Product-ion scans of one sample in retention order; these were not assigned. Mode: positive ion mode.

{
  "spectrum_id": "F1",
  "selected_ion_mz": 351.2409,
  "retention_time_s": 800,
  "moz": [81.0706,93.0693,95.0855,107.0863,109.1009,121.1037,123.0800,125.0972,133.0988,135.1161,137.0961,145.1034,149.0922,149.1300,159.1158,161.1343,163.1090,171.1196,173.1374,175.1128,175.1452,177.1313,185.1330,197.1332,199.1483,213.1659,223.1523,245.1549,245.2282,255.2134,273.2248,274.2250,283.2045,301.2166,302.2206,333.2418],
  "int": [18,22,38,32,27,35,12,13,20,46,21,24,12,37,32,12,14,15,15,15,26,14,19,14,24,21,13,12,21,56,52,15,26,100,15,38]
}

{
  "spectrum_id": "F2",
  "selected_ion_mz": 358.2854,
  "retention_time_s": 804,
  "moz": [81.0694,85.0640,93.0700,95.0845,97.0959,107.0842,109.1023,113.0961,119.0860,121.1010,123.1181,133.1025,135.1192,137.1324,145.1013,147.1171,149.1329,159.1194,161.1342,162.1337,163.1161,163.1433,189.1604,201.1604,203.1787,205.1973,217.1942,219.2077,221.1897,229.1964,235.1991,247.2079,248.2085,265.2167,266.2166,287.2364],
  "int": [30,17,23,55,17,32,46,51,34,49,37,33,47,30,22,24,64,28,89,17,17,22,43,35,55,47,18,20,34,71,19,100,29,85,19,23]
}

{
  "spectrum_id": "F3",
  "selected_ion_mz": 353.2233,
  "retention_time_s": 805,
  "moz": [69.0703,79.0531,81.0701,91.0540,93.0699,95.0850,97.0657,105.0717,107.0861,109.0658,109.1009,117.0701,119.0848,121.0624,121.1028,123.0806,123.1172,125.0945,131.0850,133.1005,135.0797,135.1143,137.1328,145.0984,147.1165,149.0950,149.1337,151.0753,153.0911,159.1159,163.0750,173.1318,195.1000,197.1324,299.2015,317.2100],
  "int": [13,22,50,23,38,56,26,24,74,16,54,14,31,16,44,13,40,14,26,50,100,26,22,29,25,21,20,13,33,20,61,19,27,13,22,23]
}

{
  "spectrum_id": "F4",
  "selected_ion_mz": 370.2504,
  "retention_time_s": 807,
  "moz": [79.0539,81.0709,93.0689,95.0847,107.0867,109.1013,119.0877,121.1015,123.1162,133.0991,135.0795,135.1181,137.1306,139.1092,147.1179,149.1320,153.0911,161.0940,163.0761,165.0903,165.1249,173.1332,179.1066,181.0843,195.1043,199.0953,259.1685,271.2071,289.2224,299.2000,300.2090,305.2068,317.2099,318.2080,335.2239,353.2355],
  "int": [21,26,28,33,49,45,22,35,43,23,87,22,19,24,28,28,25,15,100,14,17,17,17,29,47,38,15,24,23,47,25,19,76,14,40,35]
}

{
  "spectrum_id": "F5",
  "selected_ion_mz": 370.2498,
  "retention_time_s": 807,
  "moz": [81.0722,93.0703,95.0857,105.0694,107.0842,109.1021,121.1003,123.1151,125.0955,133.0996,135.0793,135.1153,137.0985,137.1324,139.1112,145.0980,147.1175,153.0887,161.1319,163.0738,165.1240,171.1172,173.1314,177.0896,181.0834,195.1055,199.0932,219.1400,243.1406,259.1666,277.1749,289.2177,299.1977,317.2085,335.2230,353.2418],
  "int": [35,16,30,19,43,45,40,40,20,35,47,20,18,28,32,17,19,62,20,100,16,19,19,17,20,29,16,15,18,16,15,23,48,63,33,22]
}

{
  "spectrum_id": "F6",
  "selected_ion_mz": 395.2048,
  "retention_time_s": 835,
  "moz": [107.0799,258.1238,261.2367,267.2189,270.1378,271.1293,279.1440,280.1421,308.2706,376.2673,377.2650,377.3146,378.2452],
  "int": [5,3,3,3,100,5,42,6,3,12,5,5,3]
}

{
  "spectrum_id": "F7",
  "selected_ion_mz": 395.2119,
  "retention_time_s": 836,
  "moz": [105.0724,160.1127,163.0690,199.1407,249.1082,258.1399,270.1376,270.2547,271.1379,279.1429,280.1439,376.2696,377.2698],
  "int": [6,4,4,4,6,5,100,4,6,52,4,16,6]
}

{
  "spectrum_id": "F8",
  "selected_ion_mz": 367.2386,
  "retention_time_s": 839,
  "moz": [81.0689,93.0689,95.0848,105.0695,107.0846,109.1007,111.0781,119.0853,121.1018,123.1160,133.1005,135.0775,135.1164,145.1016,147.1172,149.0910,151.1098,159.1169,161.1316,165.0912,173.1317,175.1118,175.1492,193.1226,197.1297,211.1483,219.1340,229.1571,243.1327,253.1972,271.2024,281.1894,289.2178,299.1994,317.2098,335.2182],
  "int": [13,17,21,15,41,18,14,22,24,50,100,13,20,16,27,12,41,16,21,14,18,12,21,16,14,23,12,11,14,17,14,20,21,50,34,16]
}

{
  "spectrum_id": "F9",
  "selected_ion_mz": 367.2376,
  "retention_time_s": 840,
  "moz": [81.0694,83.0863,91.0535,93.0691,95.0850,105.0701,107.0858,109.1008,119.0859,121.1011,123.1160,133.1011,135.1170,137.0953,145.1015,147.1165,149.1316,151.1118,159.1163,161.1303,165.0919,173.1303,175.1131,175.1469,197.1307,211.1445,219.1366,243.1341,253.1935,271.2016,281.1904,289.2153,299.1993,300.2043,317.2093,335.2247],
  "int": [17,11,9,16,21,26,41,20,25,28,46,100,13,9,16,39,9,56,11,24,11,15,11,23,13,15,10,10,32,23,13,21,70,12,31,13]
}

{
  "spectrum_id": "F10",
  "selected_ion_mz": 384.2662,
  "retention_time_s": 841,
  "moz": [95.0863,107.0847,119.0853,121.0988,123.0813,123.1165,133.1011,135.1152,137.0963,145.0998,147.1164,149.0941,149.1329,151.1113,152.1092,165.0918,173.1290,175.1478,193.1229,197.1335,211.1453,229.1609,233.1584,243.1383,253.1948,271.2055,281.1874,289.2191,299.2031,300.2043,317.2151,318.2136,331.2250,335.2188,336.2231,349.2372],
  "int": [13,27,26,25,11,39,97,14,12,13,46,13,14,75,17,19,15,17,20,20,24,23,12,15,32,44,20,30,96,30,100,21,11,60,14,11]
}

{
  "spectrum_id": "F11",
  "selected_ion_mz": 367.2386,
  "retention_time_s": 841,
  "moz": [81.0699,83.0847,93.0694,95.0854,105.0701,107.0860,109.1004,111.0798,119.0855,121.1008,123.1162,131.0859,133.1005,134.1048,135.1163,137.0960,145.1008,147.1158,151.1118,159.1174,161.1313,165.0893,173.1311,175.1468,193.1232,197.1323,211.1474,253.1951,271.2047,281.1884,289.2153,299.2003,300.2020,317.2095,318.2137,335.2198],
  "int": [13,10,15,17,16,34,19,8,25,28,44,10,100,11,15,9,12,38,44,10,17,14,14,23,13,13,17,28,22,14,24,52,11,39,9,12]
}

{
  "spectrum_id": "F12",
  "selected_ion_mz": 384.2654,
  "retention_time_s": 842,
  "moz": [93.0713,95.0849,107.0843,109.1021,119.0849,121.1023,123.0816,123.1159,133.1011,134.1033,135.1160,147.1159,151.1100,165.0905,173.1329,175.1467,179.1054,193.1245,201.1284,211.1507,221.1481,229.1562,243.1342,253.1913,271.2058,281.1847,281.2288,289.2141,299.2001,300.2055,313.2144,317.2110,318.2144,335.2244,336.2317,349.2425],
  "int": [13,11,34,10,11,15,9,53,100,12,12,33,65,20,11,15,12,15,12,17,10,15,13,35,39,26,9,41,92,20,9,78,21,46,17,11]
}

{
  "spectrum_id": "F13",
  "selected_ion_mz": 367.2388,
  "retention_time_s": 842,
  "moz": [81.0700,91.0549,93.0694,95.0860,105.0700,107.0855,109.1007,111.0798,119.0856,121.1011,123.1167,131.0853,133.1011,134.1039,135.1160,137.0966,145.1006,147.1165,151.1116,159.1165,161.1322,165.0903,173.1329,175.1100,175.1473,193.1211,197.1319,211.1479,253.1945,271.2043,281.1901,289.2168,299.1996,300.2036,317.2116,335.2213],
  "int": [16,9,15,19,15,41,22,11,26,28,46,12,100,12,16,11,13,36,45,13,17,15,16,10,20,15,17,18,25,24,18,23,65,14,35,11]
}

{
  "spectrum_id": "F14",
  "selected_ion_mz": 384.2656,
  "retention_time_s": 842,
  "moz": [93.0674,95.0846,107.0875,109.1015,119.0842,121.1023,123.1171,125.0918,131.0853,133.1007,135.1199,147.1170,151.1110,159.1171,161.1312,165.0942,167.1070,173.1257,175.1448,193.1239,197.1336,211.1434,219.1363,229.1603,253.1945,271.2068,281.1871,289.2162,290.2210,299.2011,300.2007,317.2099,318.2137,335.2223,336.2258,349.2303],
  "int": [10,10,27,11,21,17,45,10,9,86,11,15,64,11,14,12,11,12,14,11,10,13,10,11,26,37,22,28,9,80,27,100,20,50,18,12]
}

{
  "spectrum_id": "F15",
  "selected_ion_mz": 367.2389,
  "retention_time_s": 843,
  "moz": [81.0699,83.0856,91.0541,93.0702,95.0851,105.0692,107.0855,109.1008,119.0854,121.1010,123.1168,131.0856,133.1011,134.1041,135.1174,137.0963,145.1010,147.1162,149.0947,151.1115,159.1188,161.1320,165.0916,173.1318,175.1476,193.1221,197.1326,211.1479,253.1946,271.2052,281.1877,289.2144,299.2000,300.2040,317.2101,335.2201],
  "int": [12,10,10,14,20,17,40,20,25,27,47,12,100,13,17,10,14,35,10,45,10,15,13,16,21,11,14,19,27,23,16,25,60,14,34,11]
}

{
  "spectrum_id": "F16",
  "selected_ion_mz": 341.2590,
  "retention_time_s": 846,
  "moz": [69.0712,79.0555,81.0695,85.0662,93.0694,95.0852,97.1020,105.0698,107.0855,109.1007,113.0976,119.0853,121.0999,123.1167,131.0837,133.1010,135.1174,137.1371,145.0977,147.1171,149.1326,159.1201,161.1320,162.1344,163.1511,173.1308,177.1259,179.1412,189.1680,201.1629,203.1802,205.1940,221.1930,229.1929,247.2059,265.2133],
  "int": [13,13,44,15,39,66,17,32,43,59,35,44,61,28,14,38,54,16,25,36,49,24,100,14,17,28,16,15,15,25,25,20,13,40,35,21]
}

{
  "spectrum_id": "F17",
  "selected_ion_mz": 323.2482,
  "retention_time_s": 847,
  "moz": [67.0562,69.0699,81.0703,83.0864,85.0664,93.0695,95.0857,97.0631,99.0868,105.0702,107.0856,108.0906,109.1012,111.0804,113.0963,119.0857,121.1002,123.0808,123.1165,131.0829,133.0994,135.1163,136.1238,137.1303,145.1001,147.1168,149.1334,159.1185,161.1317,177.1257,179.1445,187.1484,201.1667,203.1761,229.2007,247.2061],
  "int": [28,16,50,16,12,23,71,11,14,22,40,19,29,12,22,35,48,16,33,12,49,68,21,17,29,18,31,19,100,14,12,15,22,12,12,15]
}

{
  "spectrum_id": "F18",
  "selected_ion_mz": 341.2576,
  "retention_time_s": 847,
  "moz": [81.0696,83.0851,93.0687,95.0854,97.1020,105.0703,107.0851,109.1021,113.0950,119.0864,121.1004,123.1201,133.1027,135.1164,137.1330,139.1102,145.1023,147.1172,149.1317,159.1214,161.1333,163.1120,163.1508,173.1330,175.1506,177.1621,187.1473,189.1628,201.1677,203.1777,205.1947,217.1937,229.1944,247.2024,248.2037,265.2123],
  "int": [50,24,36,80,18,31,61,89,53,48,76,48,35,77,52,26,31,34,52,25,100,20,29,34,16,17,21,30,26,38,19,18,58,63,16,35]
}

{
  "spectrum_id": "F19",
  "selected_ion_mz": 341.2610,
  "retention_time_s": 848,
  "moz": [67.0545,79.0534,81.0706,83.0857,93.0698,95.0857,97.1029,105.0679,107.0854,109.1010,113.0938,119.0854,121.1001,123.1159,133.1001,135.1166,136.1257,137.1330,145.1016,147.1154,149.1318,159.1166,161.1324,162.1339,163.1472,173.1311,175.1442,177.1611,187.1445,189.1677,201.1675,203.1811,229.1948,230.1962,247.2048,265.2154],
  "int": [18,14,40,14,23,64,16,39,28,63,54,49,60,43,40,69,12,32,22,38,59,23,100,20,20,16,15,19,14,20,20,22,33,13,41,14]
}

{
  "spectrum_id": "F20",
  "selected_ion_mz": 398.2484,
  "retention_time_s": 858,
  "moz": [67.0705,71.0470,73.0708,79.0527,81.0782,86.9973,93.0686,95.0872,107.0836,107.1272,111.0784,121.0591,121.1040,125.1514,137.1309,139.0747,147.1162,149.0595,151.0747,161.1288,165.1269,166.1294,167.0701,168.0741,183.1407,184.1469,185.0807,185.1337,195.0672,199.1477,227.0804,261.1759,285.1886,303.1892,313.1819,331.1922],
  "int": [5,10,5,9,8,5,8,11,6,5,7,4,8,5,20,16,13,5,9,5,22,9,100,8,11,5,15,5,5,5,5,4,4,9,6,7]
}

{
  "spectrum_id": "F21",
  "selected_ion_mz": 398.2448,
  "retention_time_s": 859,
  "moz": [71.0469,73.0647,81.0722,91.0516,93.0714,95.0839,105.0687,107.0860,109.0646,111.0807,121.0681,121.1000,123.0801,123.1136,133.0984,135.1155,137.1331,138.1374,139.0738,147.1195,148.1228,165.1283,166.1315,167.0706,168.0725,181.0823,183.1343,185.0806,197.1228,225.1371,233.1496,257.1875,303.2012,313.1707,331.1946,332.1931],
  "int": [8,6,11,8,15,12,6,5,5,7,5,10,5,7,5,6,25,6,10,19,5,43,6,100,15,6,7,17,4,4,5,4,11,8,12,5]
}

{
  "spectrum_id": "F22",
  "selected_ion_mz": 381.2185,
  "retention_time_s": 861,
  "moz": [79.0526,81.0668,93.0711,95.0474,95.0853,105.0662,107.0897,119.0823,121.0694,121.0982,121.1450,123.1158,137.1334,139.0811,147.1178,148.1302,149.0503,149.0829,159.0999,163.1294,165.1275,167.0708,168.0779,185.0810,195.0634,197.1359,207.1192,257.1939,273.2603,285.1829,313.1729],
  "int": [6,19,22,5,15,17,5,6,9,13,6,12,13,11,20,8,9,7,8,6,32,100,6,11,9,6,5,7,8,11,7]
}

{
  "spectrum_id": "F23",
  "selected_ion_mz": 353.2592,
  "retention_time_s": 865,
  "moz": [67.0531,69.0687,81.0695,83.0852,91.0551,93.0685,95.0860,105.0701,107.0861,109.1010,111.0789,119.0870,121.1003,123.1140,131.0855,133.0997,135.1183,137.0951,137.1332,145.0995,147.1171,149.0977,149.1328,159.1152,161.1321,163.1426,165.1299,167.1069,173.1312,175.1500,177.1223,187.1510,201.1569,275.2313,285.2193,303.2311],
  "int": [22,24,53,24,16,59,97,34,74,63,21,38,100,41,31,40,55,22,24,16,46,26,41,21,75,18,15,31,17,21,16,22,15,17,19,44]
}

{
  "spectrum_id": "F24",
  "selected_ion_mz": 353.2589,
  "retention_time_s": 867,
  "moz": [67.0546,69.0685,79.0539,81.0696,83.0850,91.0538,93.0696,95.0859,97.0991,105.0694,107.0854,109.1019,111.0804,119.0856,121.1011,123.1162,131.0856,133.1016,135.1176,137.0957,137.1326,145.1008,147.1159,149.0965,149.1309,159.1168,161.1333,163.1477,167.1070,173.1297,175.1485,187.1484,201.1643,257.2258,285.2203,303.2307],
  "int": [23,19,23,69,29,18,73,100,14,48,91,89,22,64,99,47,26,59,58,20,31,28,60,35,35,25,76,16,26,14,34,29,17,16,19,45]
}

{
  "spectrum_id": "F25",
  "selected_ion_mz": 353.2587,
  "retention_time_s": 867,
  "moz": [67.0539,69.0693,79.0542,81.0697,83.0856,91.0539,93.0695,95.0859,105.0703,107.0850,109.1011,111.0800,119.0850,121.1009,123.0794,123.1176,131.0842,133.1007,135.1171,137.0955,137.1320,145.1003,147.1167,149.0964,149.1322,159.1161,161.1319,163.1467,167.1060,175.1465,187.1479,195.1369,201.1648,247.1685,285.2222,303.2323],
  "int": [20,20,21,79,30,19,60,85,43,89,80,16,58,100,12,37,25,46,61,19,24,23,55,32,29,22,70,14,25,39,22,15,14,16,14,55]
}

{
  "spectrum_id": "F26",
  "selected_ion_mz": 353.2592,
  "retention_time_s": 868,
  "moz": [67.0542,69.0697,79.0531,81.0701,83.0851,91.0533,93.0696,95.0853,105.0702,107.0855,109.1009,111.0796,119.0849,121.1008,123.1164,131.0857,133.1017,135.1169,137.0955,137.1308,145.1009,147.1169,149.0975,149.1316,159.1164,161.1319,163.1493,167.1069,173.1307,175.1464,187.1467,195.1363,201.1606,247.1710,285.2215,303.2302],
  "int": [19,15,21,60,26,16,51,87,38,79,76,11,45,100,42,18,39,50,14,22,21,51,28,28,18,61,11,19,14,35,18,15,17,13,12,38]
}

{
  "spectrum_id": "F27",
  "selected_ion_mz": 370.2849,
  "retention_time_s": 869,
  "moz": [81.0687,83.0852,93.0693,95.0861,105.0715,107.0850,109.1019,119.0866,121.1010,123.1162,133.1033,135.1172,137.0967,137.1305,147.1158,149.0933,149.1300,161.1316,163.1439,167.1058,175.1433,177.1614,179.1363,185.1213,187.1489,195.1379,201.1663,233.1532,247.1666,257.2278,267.2078,277.2215,285.2220,303.2308,304.2361,321.2423],
  "int": [32,17,29,35,19,46,32,21,43,29,25,34,10,19,22,11,16,44,13,32,22,11,13,14,14,15,10,10,18,10,14,10,27,100,20,22]
}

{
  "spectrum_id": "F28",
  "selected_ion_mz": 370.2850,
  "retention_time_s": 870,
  "moz": [81.0696,83.0863,91.0549,93.0709,95.0868,105.0686,107.0855,109.1014,111.0788,119.0841,121.1007,123.1175,133.1001,135.1174,137.0995,137.1335,145.1004,147.1161,149.0978,149.1289,161.1317,163.1463,167.1073,175.1498,185.1154,187.1499,193.1209,195.1362,201.1604,247.1673,277.2104,285.2219,303.2320,304.2360,321.2429,335.2556],
  "int": [26,14,9,15,30,17,21,35,11,15,38,24,15,31,10,14,10,28,14,18,40,8,23,15,15,9,12,16,16,8,11,19,100,17,13,9]
}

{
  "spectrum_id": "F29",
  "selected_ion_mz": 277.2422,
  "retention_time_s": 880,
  "moz": [67.0546,69.0710,71.0475,77.0348,79.0539,81.0694,83.0847,91.0547,93.0709,95.0843,96.0885,97.0982,105.0697,107.0837,109.1038,111.0789,111.1228,119.0798,121.1009,123.1164,124.1250,135.1168,137.0569,137.1360,149.1346,161.1317,163.1494,177.1630,181.1599,189.1617,201.0293,203.1737,204.2171,207.1856],
  "int": [15,16,16,8,12,64,12,15,33,100,15,14,9,39,46,9,6,7,35,19,5,23,8,10,14,9,10,11,6,12,6,7,6,5]
}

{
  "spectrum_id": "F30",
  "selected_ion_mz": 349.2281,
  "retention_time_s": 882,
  "moz": [81.0704,83.0848,91.0514,93.0701,95.0842,105.0685,107.0856,109.0652,109.1037,119.0845,121.0991,131.0838,133.1010,135.1146,137.0939,145.1050,147.1158,149.1326,157.1001,159.1137,161.1309,166.1192,169.0998,173.1298,175.1474,176.1502,185.1338,187.1413,201.1233,211.1441,226.1715,253.1938,289.2217,299.1925,299.2244,317.2083],
  "int": [17,11,16,30,15,47,44,11,12,71,31,22,57,25,10,12,63,13,18,15,30,12,11,17,100,26,18,14,11,22,11,18,15,12,15,16]
}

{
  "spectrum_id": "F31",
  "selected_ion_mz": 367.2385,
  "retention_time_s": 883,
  "moz": [81.0709,91.0533,93.0702,95.0846,105.0709,107.0853,109.1004,119.0864,121.1019,123.1184,131.0857,133.0998,135.1160,143.0840,145.1007,147.1172,159.1172,161.1344,173.1315,175.1480,183.1157,185.1288,187.1450,197.1335,211.1483,229.1592,253.1945,254.1953,271.2031,272.2050,281.1893,289.2150,299.1994,300.2030,317.2096,331.2262],
  "int": [24,15,24,23,29,33,30,39,40,13,15,60,21,14,26,65,18,33,30,100,13,13,14,38,47,16,42,15,33,14,15,31,49,18,28,18]
}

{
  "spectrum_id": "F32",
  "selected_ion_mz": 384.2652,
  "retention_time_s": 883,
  "moz": [107.0854,109.0981,119.0878,121.1002,123.1133,127.1119,133.1028,135.1150,145.1040,147.1184,148.1160,157.0997,159.1180,161.1329,173.1366,175.1468,176.1548,197.1302,211.1474,229.1590,253.1929,254.1996,271.2032,272.2076,281.1889,289.2152,299.2014,300.2015,303.2337,313.2174,314.2147,317.2080,318.2115,331.2240,349.2407,350.2354],
  "int": [35,30,37,32,21,22,33,25,17,50,14,15,15,23,16,98,15,21,48,31,66,16,52,16,20,56,100,26,16,18,15,54,16,52,69,24]
}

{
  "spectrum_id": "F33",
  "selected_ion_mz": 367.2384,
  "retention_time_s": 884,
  "moz": [81.0703,95.0856,105.0695,107.0852,109.1003,119.0856,121.1009,123.1176,131.0846,133.1004,135.1174,137.0968,143.0855,145.1003,147.1166,148.1231,159.1171,161.1312,173.1319,175.1486,176.1516,183.1155,185.1372,187.1481,197.1323,211.1466,229.1565,253.1937,271.2050,281.1878,289.2150,299.2010,300.2033,317.2074,331.2289,349.2367],
  "int": [19,26,22,35,28,50,38,22,18,56,25,20,19,24,67,13,21,35,27,100,12,12,14,13,47,67,17,48,36,25,27,53,13,23,17,16]
}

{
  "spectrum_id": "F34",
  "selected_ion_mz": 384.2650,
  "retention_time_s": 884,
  "moz": [93.0693,95.0839,105.0682,107.0862,109.0983,119.0843,121.1005,127.1143,133.1019,135.1159,145.1004,147.1175,159.1160,161.1335,173.1327,175.1474,176.1514,197.1335,211.1479,212.1499,229.1616,243.1355,253.1973,257.1537,271.2057,281.1907,289.2151,299.1999,300.1995,313.2111,317.2138,318.2128,331.2271,332.2285,349.2337,350.2344],
  "int": [17,20,19,27,25,26,15,15,42,27,18,45,24,39,18,100,25,38,59,18,26,19,51,16,55,28,49,95,25,21,58,20,40,16,66,17]
}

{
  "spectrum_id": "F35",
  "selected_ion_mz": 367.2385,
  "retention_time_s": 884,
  "moz": [81.0697,93.0705,95.0849,105.0704,107.0863,109.1009,119.0859,121.1008,123.1161,131.0876,133.1012,135.1184,137.0960,143.0864,145.1012,147.1169,157.0981,159.1148,161.1324,171.1187,173.1322,175.1479,183.1161,185.1311,187.1509,197.1325,211.1489,229.1556,253.1962,271.2053,281.1884,289.2186,299.2010,300.1982,317.2095,331.2304],
  "int": [23,23,21,28,41,20,48,30,11,17,51,22,11,11,24,58,11,19,27,12,25,100,16,15,12,37,38,15,47,36,15,30,54,12,16,14]
}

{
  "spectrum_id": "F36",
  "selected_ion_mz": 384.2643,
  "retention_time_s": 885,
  "moz": [81.0701,105.0687,107.0838,109.1015,121.1029,123.1170,133.1013,135.1177,145.1005,147.1166,159.1164,161.1359,173.1325,175.1488,176.1568,183.1116,187.1463,197.1319,198.1359,211.1470,229.1551,239.1470,243.1421,253.2034,271.2047,281.1862,289.2155,299.2021,300.2004,303.2305,313.2136,317.2117,318.2105,331.2303,349.2363,350.2437],
  "int": [19,23,25,27,21,16,41,21,27,68,16,27,18,100,19,16,17,40,17,65,40,16,19,30,49,30,31,100,30,19,20,83,26,39,79,16]
}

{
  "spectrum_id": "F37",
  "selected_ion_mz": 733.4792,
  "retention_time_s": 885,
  "moz": [169.0852,175.1411,211.1457,225.1323,229.1997,257.1489,271.2027,272.1959,272.2576,281.1899,299.1961,300.2642,313.2687,314.2255,317.2107,318.2137,331.2220,332.2383,349.2369,350.2346,351.2375,367.2476,368.2570,369.2625],
  "int": [4,4,5,4,4,4,5,5,4,4,7,3,3,4,23,4,25,12,100,28,3,53,13,4]
}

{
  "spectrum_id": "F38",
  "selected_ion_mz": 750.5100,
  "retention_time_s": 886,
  "moz": [173.1347,203.2275,253.2022,299.2000,331.2272,332.2224,349.2430,350.2478,351.2335,358.2134,367.2465,368.2527,369.2667,384.2715,385.2672,564.5492],
  "int": [2,3,3,4,9,3,29,11,3,2,100,15,4,4,2,3]
}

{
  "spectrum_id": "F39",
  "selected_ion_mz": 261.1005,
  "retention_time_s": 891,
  "moz": [95.0130,95.0857,96.0180,105.0663,107.0808,119.0864,165.0897,184.0990],
  "int": [100,4,8,10,5,6,11,4]
}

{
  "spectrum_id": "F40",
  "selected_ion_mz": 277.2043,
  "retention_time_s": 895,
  "moz": [67.0530,69.0698,77.0365,79.0525,81.0699,83.0834,91.0553,92.0575,93.0704,94.0723,95.0128,95.0490,95.0844,97.1000,105.0720,107.0857,108.0831,109.1005,110.1030,111.0471,113.0632,117.0691,119.0868,121.1006,123.1168,133.1011,135.1156,136.1203,149.1310,150.1343,163.1530,164.9747,195.2119],
  "int": [24,7,6,68,22,7,21,5,100,5,12,4,27,8,9,33,8,32,4,5,4,4,9,23,4,7,28,5,6,4,5,7,5]
}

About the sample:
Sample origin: Eremophila abietina
MS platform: micrOTOF-Q II
Setting: eremean
Phylogenetic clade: h11
Material: leaf extract
Dataset: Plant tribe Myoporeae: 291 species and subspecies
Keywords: Eremophila, Scrophulariaceae, Myoporeae, diterpenoid, serrulatane, viscidane
Accession: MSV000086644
